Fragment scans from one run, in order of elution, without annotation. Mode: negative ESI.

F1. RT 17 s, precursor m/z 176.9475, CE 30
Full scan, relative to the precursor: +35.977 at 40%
94.9788 88
156.9412 999
158.9368 80
176.9472 163

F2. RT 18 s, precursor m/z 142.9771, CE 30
114.2553 199
139.3897 179
142.9771 999

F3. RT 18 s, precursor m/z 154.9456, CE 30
72.9914 13
154.9455 999

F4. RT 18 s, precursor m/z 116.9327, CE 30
99.9242 222
107.9405 18
116.9329 999

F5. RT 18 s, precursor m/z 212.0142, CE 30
92.0488 282
134.0260 54
136.0419 206
140.9996 320
146.0957 494
148.1113 999
156.0107 247

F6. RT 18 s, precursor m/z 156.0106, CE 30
78.9719 22
92.0488 483
156.0107 999

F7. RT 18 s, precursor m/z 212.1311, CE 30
92.0488 361
93.0326 48
134.0265 47
136.0420 226
140.9996 367
146.0957 475
148.1114 999
156.0107 221

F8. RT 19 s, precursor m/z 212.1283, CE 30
92.0488 331
134.0262 73
136.0419 206
140.9997 343
146.0957 486
148.1113 999
156.0107 242

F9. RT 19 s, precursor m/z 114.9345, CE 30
114.9345 999
114.9600 8
115.0285 10
115.0743 8

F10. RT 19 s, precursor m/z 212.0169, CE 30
92.0487 324
134.0262 73
136.0420 239
140.9996 365
146.0956 470
148.1113 999
156.0105 217
212.0142 71

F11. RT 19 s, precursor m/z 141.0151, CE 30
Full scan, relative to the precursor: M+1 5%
90.0164 999
121.2877 945
141.0186 957

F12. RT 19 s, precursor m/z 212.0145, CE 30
92.0488 279
136.0419 209
140.9996 309
146.0957 477
148.1113 999
156.0106 223

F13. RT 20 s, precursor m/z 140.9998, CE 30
70.8189 999

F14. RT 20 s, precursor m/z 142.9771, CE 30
142.9772 999
143.0232 858
143.0346 300

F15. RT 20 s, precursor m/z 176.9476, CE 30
94.9788 90
156.9412 999
158.9367 100
176.9472 215

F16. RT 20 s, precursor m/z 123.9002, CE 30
70.7776 17
87.4463 20
123.9002 999

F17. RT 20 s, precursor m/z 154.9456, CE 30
72.9913 11
154.9456 999

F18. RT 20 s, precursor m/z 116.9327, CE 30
72.4936 18
74.7130 20
82.8016 19
99.9240 224
111.6291 18
116.9329 999

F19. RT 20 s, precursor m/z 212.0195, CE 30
92.0489 325
134.0263 47
136.0418 190
140.9996 344
146.0957 487
148.1114 999
156.0107 182

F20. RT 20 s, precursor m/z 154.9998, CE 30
72.9914 999
96.9586 438

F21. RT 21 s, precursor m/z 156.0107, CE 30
92.0488 453
156.0106 999

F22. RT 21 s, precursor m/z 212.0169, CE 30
92.0488 287
134.0264 68
136.0417 208
140.9996 327
146.0957 476
148.1113 999
156.0107 214

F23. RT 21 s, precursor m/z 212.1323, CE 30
92.0487 308
134.0264 51
136.0419 224
140.9996 332
146.0955 466
148.1113 999
156.0107 224
212.1320 65

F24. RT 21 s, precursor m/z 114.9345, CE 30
77.9872 7
114.9344 999

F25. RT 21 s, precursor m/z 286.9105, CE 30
232.9232 999

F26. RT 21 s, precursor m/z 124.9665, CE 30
88.8634 519
124.9665 999

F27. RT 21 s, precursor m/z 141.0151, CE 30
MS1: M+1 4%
73.1135 999
88.4959 918
105.0226 879
109.6375 814

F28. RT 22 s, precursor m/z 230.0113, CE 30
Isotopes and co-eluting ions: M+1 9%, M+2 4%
79.9557 43
150.0542 999
230.0113 544

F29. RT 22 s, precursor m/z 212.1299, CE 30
92.0488 334
134.0263 48
136.0417 272
140.9997 389
146.0958 497
148.1114 999
156.0105 240

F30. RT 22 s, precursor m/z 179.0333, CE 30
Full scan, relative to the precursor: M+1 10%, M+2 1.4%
135.0433 999
179.0332 311

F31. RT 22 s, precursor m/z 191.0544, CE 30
85.0278 76
109.0277 205
111.0434 114
127.0377 22
147.0431 23
163.0022 20
173.0439 19
191.0538 999

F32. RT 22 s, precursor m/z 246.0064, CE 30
166.0228 51
166.0483 999
246.0062 417

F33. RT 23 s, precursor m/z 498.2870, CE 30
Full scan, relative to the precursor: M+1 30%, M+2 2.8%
498.0646 6
498.1126 5
498.1507 5
498.2868 999
498.4249 7
498.4599 11

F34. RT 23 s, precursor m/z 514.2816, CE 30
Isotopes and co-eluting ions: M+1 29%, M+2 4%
514.1015 7
514.1369 7
514.2813 999
514.4244 5
514.4655 7
514.5107 6

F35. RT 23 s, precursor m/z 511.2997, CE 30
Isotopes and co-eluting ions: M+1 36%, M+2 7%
74.0229 112
448.3036 999

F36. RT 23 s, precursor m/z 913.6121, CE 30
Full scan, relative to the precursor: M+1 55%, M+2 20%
74.0230 67
448.3047 141
464.2991 999

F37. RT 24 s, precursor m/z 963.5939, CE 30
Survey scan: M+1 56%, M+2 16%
498.2869 999
514.2819 108

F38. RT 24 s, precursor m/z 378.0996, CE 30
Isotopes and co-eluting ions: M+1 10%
298.1432 999
378.1003 385

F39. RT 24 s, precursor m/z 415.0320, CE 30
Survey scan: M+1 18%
135.0432 144
161.0226 613
179.0330 62
335.0755 999
415.0321 523

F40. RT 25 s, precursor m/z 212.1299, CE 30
92.0488 292
136.0418 226
140.9996 338
146.0957 501
148.1114 999
156.0108 200
197.7964 75

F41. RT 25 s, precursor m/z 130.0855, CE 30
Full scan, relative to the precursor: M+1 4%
91.3771 14
130.0855 999

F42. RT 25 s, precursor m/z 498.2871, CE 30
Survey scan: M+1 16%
85.3507 19
99.1665 23
149.2268 20
155.5692 27
165.7353 20
176.1506 21
201.5875 41
240.8177 20
498.2877 999

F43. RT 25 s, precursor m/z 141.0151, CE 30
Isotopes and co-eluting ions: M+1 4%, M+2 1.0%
74.4899 977
80.8877 999
80.9444 954

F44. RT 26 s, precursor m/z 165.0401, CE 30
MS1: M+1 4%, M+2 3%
121.0276 12
122.0340 78
140.0446 19
148.0466 29
150.0171 37
165.0400 999

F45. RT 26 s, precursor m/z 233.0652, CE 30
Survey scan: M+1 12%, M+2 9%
93.0330 568
111.0437 95
113.0229 131
133.9136 63
151.9547 71
172.9556 108
173.0438 999
197.2535 321
214.9128 383
233.0657 291

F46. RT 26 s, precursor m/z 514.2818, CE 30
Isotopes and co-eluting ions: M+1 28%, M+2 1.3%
514.1024 7
514.1368 7
514.2814 999
514.4246 5
514.4664 8

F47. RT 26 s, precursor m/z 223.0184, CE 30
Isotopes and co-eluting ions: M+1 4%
141.0151 999
180.0344 67
205.0424 92

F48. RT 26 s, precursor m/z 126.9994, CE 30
73.3589 999

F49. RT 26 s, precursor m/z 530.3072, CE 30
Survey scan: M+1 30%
74.0230 212
448.3043 999
452.2757 95
470.2862 289
530.3070 203

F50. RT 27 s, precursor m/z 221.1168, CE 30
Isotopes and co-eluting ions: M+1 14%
149.0953 132
177.1267 140
221.1167 999

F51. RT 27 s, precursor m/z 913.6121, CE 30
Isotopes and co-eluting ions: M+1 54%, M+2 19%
74.0230 106
448.3045 90
464.2991 999

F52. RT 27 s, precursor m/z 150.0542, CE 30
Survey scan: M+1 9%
105.9531 22
107.0358 437
108.0437 51
150.0542 999

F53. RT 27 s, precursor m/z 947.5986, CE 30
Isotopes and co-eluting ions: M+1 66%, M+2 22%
498.2869 999

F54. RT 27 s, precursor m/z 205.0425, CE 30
163.0317 905
205.0424 999

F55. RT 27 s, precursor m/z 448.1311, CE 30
74.0230 999
112.0730 47
386.3037 85
404.3147 44

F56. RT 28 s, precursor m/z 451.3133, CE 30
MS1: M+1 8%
74.0230 154
75.0262 34
76.0272 43
389.3142 11
451.3134 999

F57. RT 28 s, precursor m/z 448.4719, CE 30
74.0230 999
112.0727 60
386.3034 63
404.3167 57

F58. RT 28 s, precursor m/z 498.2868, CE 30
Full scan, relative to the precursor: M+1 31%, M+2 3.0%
498.1161 6
498.1498 5
498.2870 999
498.4245 6
498.4624 8
498.5030 5

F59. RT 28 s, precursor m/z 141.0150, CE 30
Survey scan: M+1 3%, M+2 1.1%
87.6995 999
106.1638 913

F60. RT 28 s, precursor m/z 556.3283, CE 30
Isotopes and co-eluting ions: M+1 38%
139.0776 10
139.0913 6
556.3282 999

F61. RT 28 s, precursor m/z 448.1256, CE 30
74.0230 999
112.0728 53
386.3047 44
404.3159 92

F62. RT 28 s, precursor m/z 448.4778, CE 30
74.0230 999
112.0728 57
196.9936 51
402.3015 57
404.3140 99

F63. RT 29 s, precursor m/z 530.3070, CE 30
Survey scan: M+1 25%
74.0230 148
448.3044 999
470.2858 67
530.3051 137

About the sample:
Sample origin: Homo sapiens
Instrument: Thermo Q Exactive Plus Orbitrap
Sample: time: time point 12; method: CSH, negative mode; material: jejunum lumen supernatant; factor: Time point 12
Data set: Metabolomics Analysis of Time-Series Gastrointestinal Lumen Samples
